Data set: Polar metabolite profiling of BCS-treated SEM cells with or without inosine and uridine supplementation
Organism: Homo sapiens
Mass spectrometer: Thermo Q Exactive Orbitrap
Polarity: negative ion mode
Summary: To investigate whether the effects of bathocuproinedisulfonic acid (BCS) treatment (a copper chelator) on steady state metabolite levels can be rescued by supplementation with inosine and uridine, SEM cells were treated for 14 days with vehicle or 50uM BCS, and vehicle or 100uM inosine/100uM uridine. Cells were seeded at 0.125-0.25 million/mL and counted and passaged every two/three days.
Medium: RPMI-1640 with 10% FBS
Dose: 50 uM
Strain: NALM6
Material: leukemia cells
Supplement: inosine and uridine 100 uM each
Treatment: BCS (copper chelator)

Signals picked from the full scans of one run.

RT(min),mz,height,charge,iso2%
3.09,139.030,4.6e5,-,-
3.11,492.932,1.4e6,-,-
3.11,128.965,1.3e6,-,-
3.11,261.989,9.9e5,-,-
3.11,150.987,6.2e5,-,-
3.13,257.951,1.8e6,-,-
3.13,416.947,1.3e6,-,-
3.13,261.958,1.2e6,-,-
3.13,92.014,7.5e5,-,-
3.13,151.995,7.5e5,-,-
3.15,394.908,1.3e6,-,-
3.15,156.967,9.7e5,-,-
3.17,319.970,1.7e6,-,-
3.17,185.961,1.6e6,-,-
3.17,92.998,8.5e5,-,-
3.19,126.987,1.4e6,-,-
3.19,198.987,1.2e6,-,-
3.21,176.985,1.2e6,-,-
3.21,153.008,1.1e6,-,-
3.23,84.975,1.1e6,-,-
3.25,291.956,1.9e6,-,-
3.25,257.940,1.8e6,-,-
3.27,138.981,1.8e6,-,-
3.27,173.007,1.5e6,-,-
3.27,233.977,1.4e6,-,-
3.27,229.999,1.4e6,-,-
3.27,275.013,1.0e6,-,-
3.31,202.014,9.3e5,-,-
3.32,791.016,1.7e6,-,-
3.32,173.027,1.6e6,-,-
3.32,257.935,1.5e6,-,-
3.34,167.989,1.3e6,-,-
3.36,201.997,1.4e6,-,-
3.38,168.046,1.6e6,-,-
3.38,80.980,1.1e6,-,-
3.38,247.977,1.0e6,-,-
3.40,813.926,1.4e6,-,-
3.42,394.748,1.8e6,-,-
3.42,170.992,1.5e6,-,-
3.42,126.987,1.3e6,-,-
3.50,215.988,1.6e6,-,-
3.50,176.018,1.3e6,-,-
3.50,99.009,1.3e6,-,-
3.52,198.986,1.5e6,-,-
3.52,111.010,1.2e6,-,-
3.52,246.985,1.0e6,-,-
3.52,492.931,9.8e5,-,-
3.53,200.984,1.7e6,-,-
3.53,151.995,1.3e6,-,-
3.53,109.985,1.1e6,-,-
3.59,205.983,1.5e6,-,-
3.61,138.969,1.8e6,-,-
3.65,197.007,1.8e6,-,-
3.65,286.971,1.7e6,-,-
3.67,202.014,1.7e6,-,-
3.69,146.008,1.5e6,-,-
3.76,151.995,1.6e6,-,-
3.78,138.945,1.4e6,-,-
3.80,138.944,1.5e6,-,-
3.84,141.986,1.9e6,-,-
3.84,139.031,1.7e6,-,-
3.86,88.106,1.6e6,-,-
3.88,247.977,1.9e6,-,-
3.88,170.993,1.8e6,-,-
3.88,108.004,1.5e6,-,-
3.92,218.991,1.7e6,-,-
3.98,176.019,1.6e6,-,-
4.07,109.984,1.9e6,-,-
4.07,200.984,1.9e6,-,-
4.07,246.985,1.6e6,-,-
4.09,178.988,1.9e6,-,-
4.09,76.748,1.2e6,-,-
4.13,156.002,1.4e6,-,-
4.15,197.738,1.3e6,-,-
4.19,229.975,1.6e6,-,-
4.19,175.976,1.5e6,-,-
4.22,189.980,1.9e6,-,-
4.26,257.937,1.8e6,-,-
4.36,78.906,1.8e6,-,-
4.36,126.987,1.1e6,-,-
4.38,219.983,1.6e6,-,-
4.38,98.993,1.3e6,-,-
4.44,76.748,1.2e6,-,-
4.45,286.971,1.7e6,-,-
4.45,218.990,1.7e6,-,-
4.47,88.218,1.4e6,-,-
4.53,108.004,1.9e6,-,-
4.55,306.841,1.8e6,-,-
4.55,173.027,1.7e6,-,-
4.55,138.943,1.6e6,-,-
4.57,205.983,1.9e6,-,-
4.59,198.015,1.0e6,-,-
4.61,241.974,1.5e6,-,-
4.63,139.031,1.8e6,-,-
4.63,167.989,1.7e6,-,-
4.63,246.985,1.6e6,-,-
4.65,259.963,1.7e6,-,-
4.65,230.996,1.7e6,-,-
4.68,215.988,1.7e6,-,-
4.68,199.991,1.6e6,-,-
4.70,109.985,1.7e6,-,-
4.70,126.987,1.4e6,-,-
4.72,229.016,1.9e6,-,-
4.72,176.985,1.8e6,-,-
4.72,76.748,9.6e5,-,-
4.74,197.007,1.5e6,-,-
4.76,175.976,1.2e6,-,-
4.76,141.986,9.7e5,-,-
4.78,153.990,1.7e6,-,-
4.80,333.013,7.3e5,-,-
4.82,625.951,9.9e5,-,-
4.82,80.965,9.5e5,-,-
4.84,226.019,1.9e6,-,-
4.84,307.000,9.6e5,-,-
4.84,178.993,9.6e5,-,-
4.84,198.987,9.3e5,-,-
4.88,311.169,1.3e6,-,-
4.88,131.092,8.2e5,-,-
4.91,138.003,1.6e6,-,-
4.91,325.185,1.2e6,-,-
4.91,814.921,6.3e5,-,-
4.93,272.002,1.1e6,-,-
4.93,707.144,7.3e5,-,-
4.95,228.951,1.2e6,-,-
4.95,822.912,1.1e6,-,-
4.95,394.907,9.9e5,-,-
4.95,492.931,9.4e5,-,-
4.97,126.969,1.3e6,-,-
4.97,366.971,8.7e5,-,-
4.97,242.176,6.6e5,-,-
4.97,372.958,6.0e5,-,-
5.01,106.997,1.8e6,-,-
5.03,203.083,1.6e6,-,-
5.03,294.993,9.0e5,-,-
5.07,595.981,1.7e6,-,-
5.07,148.045,1.1e6,-,-
5.09,153.990,1.2e6,-,-
5.09,395.021,1.1e6,-,-
5.09,108.004,7.9e5,-,-
5.09,123.010,6.9e5,-,-
5.11,152.986,1.4e6,-,-
5.11,156.002,7.4e5,-,-
5.13,394.914,1.6e6,-,-
5.13,593.982,1.3e6,-,-
5.13,257.954,1.2e6,-,-
5.14,394.878,7.4e5,-,-
5.14,189.980,7.1e5,-,-
5.14,215.988,6.5e5,-,-
5.14,233.977,6.5e5,-,-
5.14,176.985,5.7e5,-,-
5.16,277.990,1.1e6,-,-
5.16,410.959,9.7e5,-,-
5.16,88.218,5.8e5,-,-
5.18,394.746,1.7e6,-,-
5.18,88.107,1.3e6,-,-
5.18,257.866,1.2e6,-,-
5.18,395.941,1.2e6,-,-
5.18,184.023,8.8e5,-,-
5.18,241.974,6.7e5,-,-
5.20,106.997,1.6e6,-,-
5.20,366.971,1.2e6,-,-
5.20,338.958,6.9e5,-,-
5.20,85.029,4.9e5,-,-
5.22,153.989,1.1e6,-,-
5.24,126.987,7.3e5,-,-
5.24,138.943,6.0e5,-,-
5.26,292.965,9.6e5,-,-
5.26,492.931,9.4e5,-,-
5.26,310.977,7.0e5,-,-
5.28,108.004,8.2e5,-,-
5.30,395.014,1.5e6,-,-
5.30,159.031,7.5e5,-,-
5.30,198.015,6.9e5,-,-
5.32,395.989,1.2e6,-,-
5.32,76.748,4.3e5,-,-
5.34,98.993,5.7e5,-,-
5.36,156.002,5.9e5,-,-
5.37,307.000,8.9e5,-,-
5.39,199.991,5.4e5,-,-
5.41,258.003,1.1e6,-,-
5.43,141.021,1.5e6,-,-
5.43,152.986,1.5e6,-,-
5.43,153.990,9.4e5,-,-
5.43,339.201,6.6e5,-,-
5.43,189.980,5.2e5,-,-
5.43,176.985,4.6e5,-,-
5.45,257.869,1.4e6,-,-
5.45,395.184,8.4e5,-,-
5.45,175.983,7.3e5,-,-
5.45,399.960,5.7e5,-,-
5.47,325.185,1.2e6,-,-
5.47,140.992,6.4e5,-,-
5.51,492.932,9.5e5,-,-
5.53,152.986,1.7e6,-,-
5.53,377.053,1.0e6,-,-
5.53,257.959,8.5e5,-,-
5.53,151.979,6.0e5,-,-
5.55,198.015,5.1e5,-,-
5.57,394.915,1.5e6,-,-
5.57,257.955,9.2e5,-,-
